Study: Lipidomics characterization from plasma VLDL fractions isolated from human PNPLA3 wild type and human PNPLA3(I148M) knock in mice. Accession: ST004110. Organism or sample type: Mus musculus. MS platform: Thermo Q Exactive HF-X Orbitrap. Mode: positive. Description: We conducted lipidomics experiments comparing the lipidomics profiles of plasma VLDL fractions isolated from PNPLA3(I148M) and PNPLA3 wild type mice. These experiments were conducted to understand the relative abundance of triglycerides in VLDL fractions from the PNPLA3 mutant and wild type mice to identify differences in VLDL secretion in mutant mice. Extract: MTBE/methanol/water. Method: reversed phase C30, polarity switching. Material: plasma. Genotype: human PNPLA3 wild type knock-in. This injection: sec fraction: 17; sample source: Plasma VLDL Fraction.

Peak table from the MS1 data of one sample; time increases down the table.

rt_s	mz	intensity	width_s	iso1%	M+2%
793	904.5911	2.8e5	6	-	-
793	327.1774	2.5e5	26	-	-
793	557.4456	1.6e5	98	-	-
794	797.6498	3.9e5	7	-	-
794	745.6925	2.4e5	11	-	-
794	381.1492	2.2e5	16	-	-
794	679.6361	1.8e5	15	-	-
795	224.9188	3.1e5	12	-	-
795	809.5882	2.5e5	14	-	-
795	223.0699	2.3e5	31	-	-
795	323.1454	1.7e5	187	-	-
795	416.7972	1.6e5	10	-	-
796	753.9872	3.4e5	5	-	-
796	659.5134	2.4e5	51	-	-
796	785.6863	2.3e5	14	-	-
796	751.6349	1.8e5	11	-	-
796	269.1606	1.7e5	3	-	-
796	689.6435	1.7e5	22	-	-
796	214.1801	1.3e5	33	-	-
796	680.5773	3.1e5	27	-	-
796	859.7600	2.1e5	14	-	-
796	732.5472	2.1e5	220	-	-
796	266.1727	2.0e5	74	-	-
796	306.0312	1.6e5	139	-	-
796	429.3185	1.6e5	17	-	-
796	266.1472	1.5e5	11	-	-
796	409.2547	1.4e5	11	-	-
797	735.6378	2.6e5	14	-	-
797	814.7153	2.6e5	12	44	-
797	761.6755	2.3e5	7	-	-
798	739.5734	4.1e5	21	-	-
798	759.6720	3.9e5	16	-	-
798	749.5256	1.8e5	11	-	-
798	687.4445	1.6e5	6	-	-
798	239.0801	1.5e5	76	-	-
798	213.1710	1.4e5	28	-	-
798	345.0471	1.3e5	22	-	-
798	231.1349	1.1e5	5	-	-
798	268.1021	1.1e5	12	-	-
799	743.6766	2.2e5	10	-	-
799	503.4935	1.6e5	9	-	-
799	341.1570	1.2e5	6	-	-
799	263.1866	1.2e5	5	-	-
800	760.6664	3.4e5	21	-	-
800	713.6551	2.4e5	12	-	-
800	637.6246	1.5e5	73	-	-
800	546.2856	1.5e5	5	-	-
800	327.2016	1.3e5	20	-	-
800	323.2189	1.3e5	67	-	-
800	216.1594	1.1e5	28	-	-
801	295.2128	1.4e5	5	-	-
801	392.2877	1.3e5	61	-	-
802	744.6732	2.3e5	22	-	-
802	302.3052	1.6e5	23	-	-
802	283.1874	1.6e5	57	-	-
802	231.1201	1.5e5	65	-	-
802	279.1574	1.4e5	47	-	-
802	267.1443	1.2e5	9	-	-
802	293.2084	1.1e5	11	-	-
802	365.1920	1.1e5	5	-	-
803	810.5991	3.2e5	15	41	-
804	360.1803	2.6e5	282	-	-
804	536.6136	1.8e5	8	-	-
804	381.3404	1.4e5	8	-	-
804	311.2558	1.3e5	47	-	-
804	564.5360	1.3e5	7	-	-
804	251.2230	1.1e5	12	-	-
804	255.1449	1.5e5	146	-	-
804	243.0195	1.4e5	6	-	-
805	766.5751	1.3e5	8	-	-
805	551.2406	1.2e5	9	-	-
805	331.0314	1.2e5	9	-	-
806	294.2276	1.4e5	63	-	-
808	339.2139	1.4e5	30	-	-
808	251.1253	1.2e5	62	-	-
809	224.9203	1.2e5	27	-	-
810	796.5859	3.4e5	11	48	-
810	216.1456	1.2e5	29	-	-
811	668.6181	2.4e5	19	-	-
811	283.2128	1.4e5	65	-	-
811	209.1648	1.3e5	28	-	-
811	496.3846	1.2e5	16	-	-
811	333.2396	1.2e5	32	-	-
811	338.2174	1.2e5	22	-	-
812	242.0348	3.2e5	5	-	-
812	733.5487	3.0e5	9	-	-
812	256.0868	2.6e5	5	-	-
812	393.3379	2.6e5	9	-	-
812	280.0966	2.2e5	21	-	-
812	513.4196	1.8e5	249	-	-
812	226.0120	1.8e5	14	-	-
812	280.1759	1.4e5	59	-	-
812	228.1456	1.3e5	37	-	-
813	710.5605	2.6e5	7	-	-
813	252.1809	2.1e5	388	-	-
813	329.0290	1.7e5	72	-	-
813	585.4771	1.6e5	74	-	-
813	679.6347	1.6e5	63	-	-
813	570.5477	1.3e5	5	-	-
813	240.1704	1.3e5	36	-	-
813	568.5673	1.2e5	14	-	-
814	285.2981	1.3e5	13	-	-
814	211.1440	1.2e5	25	-	-
814	263.1865	1.1e5	11	-	-
815	503.4935	1.4e5	60	-	-
815	265.0907	1.2e5	17	-	-
816	746.6769	1.4e5	25	-	-
817	780.6350	3.0e5	17	58	-
817	541.4506	1.4e5	66	-	-
818	496.3848	1.3e5	17	-	-
818	218.1080	1.1e5	13	-	-
821	343.2242	1.2e5	26	-	-
822	214.0897	1.2e5	10	-	-
823	536.6131	3.8e5	7	44	-
824	772.5854	4.7e5	11	49	-
824	476.3066	1.2e5	19	-	-
824	246.1201	1.1e5	13	-	-
825	768.5906	2.4e5	12	65	-
825	245.1720	1.5e5	66	-	-
825	331.0314	1.4e5	59	-	-
825	747.5665	1.2e5	10	-	-
826	794.6066	2.1e5	12	53	-
827	536.5044	1.3e5	9	-	-
827	508.4913	1.2e5	35	-	-
828	731.6876	1.9e5	18	-	-
828	266.1965	1.4e5	75	-	-
828	551.2408	1.3e5	20	-	-
829	810.6007	1.3e5	8	-	-
829	801.7200	1.8e5	20	-	-
829	343.0448	1.5e5	70	-	-
830	730.6851	3.7e5	19	-	-
830	356.9092	1.1e5	21	-	-
831	246.2427	1.3e5	82	-	-
831	295.2242	1.1e5	5	-	-
832	240.1898	1.2e5	32	-	-
832	294.9388	1.1e5	28	-	-
833	658.5411	3.3e5	7	47	-
833	276.1067	2.1e5	73	-	-
833	309.1672	1.2e5	12	-	-
833	405.1255	1.1e5	56	-	-
834	693.6872	3.9e5	15	52	-
834	666.5852	2.7e5	14	-	-
834	277.0692	1.4e5	62	-	-
834	393.3356	1.3e5	12	-	-
835	715.6671	4.7e5	14	40	-
835	233.1535	1.4e5	51	-	-
837	665.4610	1.1e5	16	-	-
837	356.2851	1.4e5	63	-	-
840	748.5214	1.3e5	13	-	-
842	810.6004	1.5e5	7	-	-
842	228.1455	1.3e5	24	-	-
843	731.6066	2.0e5	12	52	-
844	518.5144	1.7e5	32	-	-
844	226.0120	1.3e5	50	-	-
844	604.5508	1.6e5	14	-	-
844	496.3849	1.4e5	16	-	-
844	338.2173	1.3e5	26	-	-
846	262.1130	2.1e5	157	-	-
846	601.4718	1.4e5	103	-	-
847	207.0853	1.8e5	78	-	-
847	761.6707	1.6e5	18	-	-
847	307.2489	1.4e5	68	-	-
848	281.1601	1.2e5	6	-	-
848	219.0858	1.2e5	36	-	-
849	302.3052	1.4e5	47	-	-
849	224.1499	1.4e5	68	-	-
849	240.1530	1.3e5	72	-	-
849	339.2139	1.2e5	26	-	-
850	782.5680	3.0e5	13	47	-
852	763.5948	2.6e5	12	-	-
852	452.3581	1.4e5	58	-	-
852	542.4268	1.4e5	28	-	-
852	478.4814	1.4e5	63	-	-
852	216.1456	1.3e5	36	-	-
852	430.3641	1.1e5	17	-	-
852	215.1754	1.1e5	59	-	-
852	309.1673	1.1e5	24	-	-
853	689.6437	1.3e5	29	-	-
854	257.1722	1.7e5	77	-	-
854	202.1380	1.7e5	66	-	-
855	408.3321	1.4e5	84	-	-
856	792.5545	2.7e5	8	63	-
856	226.0991	1.4e5	61	-	-
856	208.1332	1.3e5	14	-	-
856	576.5566	1.3e5	16	-	-
856	788.6079	1.2e5	11	-	-
856	378.3211	1.2e5	7	-	-
856	414.2696	1.2e5	11	-	-
856	667.6629	1.2e5	11	-	-
856	293.2086	1.1e5	18	-	-
856	211.1440	1.1e5	4	-	-
857	277.1405	2.0e5	75	-	-
857	265.0906	1.2e5	18	-	-
857	340.3321	1.2e5	21	-	-
858	297.2033	1.4e5	83	-	-
858	207.1492	1.2e5	6	-	-
859	790.5891	1.5e5	145	-	-
859	452.3580	1.4e5	21	-	-
859	246.1204	1.3e5	10	-	-
859	537.3951	4.7e5	10	33	-
859	532.4397	3.4e5	6	-	-
859	297.1670	1.4e5	69	-	-
859	311.2558	1.3e5	12	-	-
859	266.1474	1.2e5	40	-	-
859	291.2536	1.1e5	74	-	-
860	271.1764	1.2e5	9	-	-
860	241.0695	1.2e5	67	-	-
861	256.1906	1.5e5	124	-	-
861	356.9093	1.1e5	18	-	-
862	536.5045	1.3e5	34	-	-
862	280.1759	1.2e5	10	-	-
862	381.3403	1.2e5	60	-	-
862	251.2229	1.1e5	22	-	-
863	313.1166	1.4e5	63	-	-
863	209.1648	1.3e5	42	-	-
863	392.2878	1.2e5	22	-	-
863	345.0472	1.2e5	44	-	-
864	832.5830	2.5e5	11	50	-
864	559.5180	2.5e5	12	-	-
864	770.6892	1.1e5	7	-	-
865	293.1721	1.4e5	87	-	-
865	372.2800	1.1e5	14	-	-
866	512.3012	1.5e5	51	-	-
866	258.1560	1.4e5	73	-	-
866	333.2396	1.3e5	36	-	-
866	748.5220	1.2e5	11	-	-
867	537.5362	4.0e5	12	46	-
867	309.1304	1.4e5	83	-	-
868	204.1238	1.2e5	50	-	-
869	1068.9417	5.1e5	9	60	31
869	1003.8416	4.9e5	12	-	-
869	1067.9442	3.1e5	6	-	-
869	747.5234	1.5e5	52	-	-
869	251.4587	1.4e5	9	-	-
869	295.2127	1.2e5	84	-	-
870	981.8601	4.8e5	11	75	-
870	1041.9288	3.1e5	10	-	-
870	245.9632	2.9e5	9	-	-
870	246.2141	1.9e5	9	-	-
870	1096.9705	1.8e5	8	74	85
870	245.9712	1.7e5	8	-	-
870	315.1224	1.7e5	269	-	-
870	497.4244	1.6e5	88	-	-
870	546.2857	1.3e5	26	-	-
870	476.3065	1.2e5	16	-	-
870	230.1750	1.2e5	11	-	-
870	701.5825	1.1e5	5	-	-
871	1158.0123	2.9e5	7	68	-
871	998.8865	2.3e5	9	91	-
871	453.3252	1.9e5	207	-	-
871	224.9201	1.5e5	15	-	-
871	248.0453	1.1e5	12	-	-
872	364.3054	1.3e5	24	-	-
872	1053.9258	1.1e5	6	-	-
873	1004.8450	3.2e5	12	-	-
873	1022.9610	1.9e5	6	-	-
873	665.5986	1.8e5	11	-	-
873	577.5131	1.4e5	131	-	-
873	1051.9713	1.9e5	7	77	-
873	1007.9427	1.8e5	8	99	-
873	1048.9750	1.2e5	4	-	-
874	961.8907	1.5e5	8	80	-
874	541.4511	1.4e5	8	-	-
874	229.1046	1.3e5	89	-	-
874	275.2773	1.2e5	9	-	-
874	203.1503	1.2e5	5	-	-
875	344.0470	1.6e5	213	-	-
875	210.1601	1.6e5	201	-	-
875	496.3848	1.5e5	37	-	-
875	343.0448	1.4e5	81	-	-
875	243.0193	1.3e5	56	-	-
876	645.4982	1.4e5	77	-	-
876	240.1898	1.3e5	35	-	-
876	679.6338	1.2e5	7	-	-
876	217.1196	1.2e5	6	-	-
877	808.5835	3.7e5	10	-	-
877	534.5442	1.2e5	4	-	-
877	341.1570	1.2e5	11	-	-
877	339.0515	1.2e5	6	-	-
879	226.0120	1.4e5	17	-	-
879	215.2199	1.2e5	11	-	-
880	214.0896	1.1e5	5	-	-
881	768.5541	4.5e5	8	46	-
881	331.0313	1.7e5	11	-	-
881	786.6854	1.5e5	64	-	-
881	730.6831	1.4e5	9	-	-
881	240.1808	1.3e5	89	-	-
882	475.4626	1.5e5	33	-	-
882	323.2189	1.3e5	15	-	-
882	302.3053	1.3e5	34	-	-
882	207.1492	1.2e5	11	-	-
883	560.5250	2.3e5	16	-	-
883	277.2019	1.5e5	22	-	-
883	585.4772	1.4e5	87	-	-
883	265.1774	1.3e5	9	-	-
884	647.5590	3.7e5	11	39	-
884	356.9092	1.4e5	12	-	-
884	241.0696	1.4e5	53	-	-
884	209.1648	1.4e5	24	-	-
884	251.1253	1.3e5	42	-	-
885	228.1167	1.4e5	139	-	-
885	726.4624	1.1e5	8	-	-
886	478.4814	1.1e5	6	-	-
886	309.1671	1.1e5	15	-	-
887	684.5570	2.8e5	8	58	-
887	393.3337	1.3e5	34	-	-
887	331.2090	1.1e5	18	-	-
888	625.5774	1.5e5	11	-	-
888	294.2277	1.5e5	112	-	-
888	746.6765	1.3e5	8	-	-
888	770.6905	1.2e5	15	-	-
889	302.2336	1.5e5	44	-	-
889	329.0290	1.3e5	68	-	-
889	246.1202	1.3e5	10	-	-
890	679.4318	1.3e5	5	-	-
890	339.2138	1.2e5	17	-	-
891	333.2396	1.4e5	11	-	-
891	277.0692	1.2e5	31	-	-
893	532.5300	1.6e5	31	-	-
893	228.1456	1.2e5	17	-	-
895	745.5579	1.7e5	6	-	-
895	240.1807	1.2e5	39	-	-
896	730.6827	1.3e5	13	-	-
896	204.1239	1.1e5	19	-	-
897	744.5543	3.1e5	12	-	-
897	372.2799	1.3e5	8	-	-
897	203.1503	1.2e5	18	-	-
898	309.1305	1.5e5	96	-	-
898	331.2091	1.3e5	45	-	-
898	341.1570	1.2e5	14	-	-
899	405.1255	1.3e5	5	-	-
900	689.6433	1.2e5	14	-	-
900	761.6714	1.2e5	10	-	-
901	814.6233	2.3e5	10	-	-
901	279.1575	1.4e5	86	-	-
901	1021.8328	1.2e5	8	-	-
901	378.3212	1.1e5	4	-	-
902	288.9218	2.2e5	298	-	-
902	534.5440	1.2e5	30	-	-
902	220.9346	1.1e5	8	-	-
903	541.4508	1.5e5	26	-	-
904	313.1982	1.7e5	333	-	-
904	265.0906	1.4e5	16	-	-
904	293.2087	1.3e5	45	-	-
905	776.5637	1.3e5	10	-	-
907	536.5047	1.2e5	54	-	-
909	366.1393	1.4e5	139	-	-
913	660.5562	2.4e5	7	-	-
913	476.3068	1.2e5	29	-	-
914	746.6060	1.8e5	11	-	-
916	372.2802	1.5e5	19	-	-
917	246.1201	1.1e5	5	-	-
917	824.6174	1.1e5	11	-	-
917	263.1865	1.1e5	17	-	-
918	226.0120	1.3e5	6	-	-
918	295.2491	1.2e5	14	-	-
918	251.2229	1.2e5	22	-	-
919	220.9345	1.3e5	45	-	-
920	240.1530	1.4e5	53	-	-
921	277.0692	1.2e5	36	-	-
923	271.1763	1.2e5	10	-	-
924	257.1722	1.8e5	180	-	-
924	778.5757	1.7e5	5	-	-
924	246.1202	1.2e5	10	-	-
925	240.1898	1.1e5	15	-	-
925	496.3850	1.4e5	26	-	-
925	1011.9069	1.3e5	4	-	-
925	430.3642	1.3e5	74	-	-
925	364.3054	1.3e5	41	-	-
926	550.5392	2.2e5	365	-	-
926	665.5988	1.7e5	24	-	-
927	601.4721	1.3e5	43	-	-
928	261.1961	1.2e5	23	-	-
929	226.0121	1.5e5	17	-	-
929	381.3403	1.2e5	27	-	-
930	243.0193	1.3e5	37	-	-
931	800.6176	2.7e5	13	63	-
931	245.1719	1.7e5	84	-	-
931	207.1492	1.2e5	21	-	-
932	408.3323	1.5e5	119	-	-
932	345.0473	1.4e5	33	-	-
932	263.1865	1.2e5	12	-	-
932	414.2697	1.2e5	46	-	-
932	372.2801	1.1e5	6	-	-
933	337.1603	1.3e5	12	-	-
933	786.6853	1.3e5	5	-	-
933	679.6351	1.3e5	64	-	-
933	592.5679	1.3e5	17	-	-
933	546.2855	1.3e5	8	-	-
933	295.2491	1.2e5	7	-	-
933	235.1913	1.2e5	28	-	-
933	340.3322	1.1e5	15	-	-
933	240.1705	1.2e5	36	-	-
934	610.5410	2.6e5	6	-	-
934	209.1648	1.3e5	40	-	-
934	309.1671	1.3e5	17	-	-
935	521.4545	1.5e5	11	-	-
935	249.1461	1.2e5	5	-	-
935	1072.9430	1.1e5	11	-	-
936	641.5119	2.9e5	6	-	-
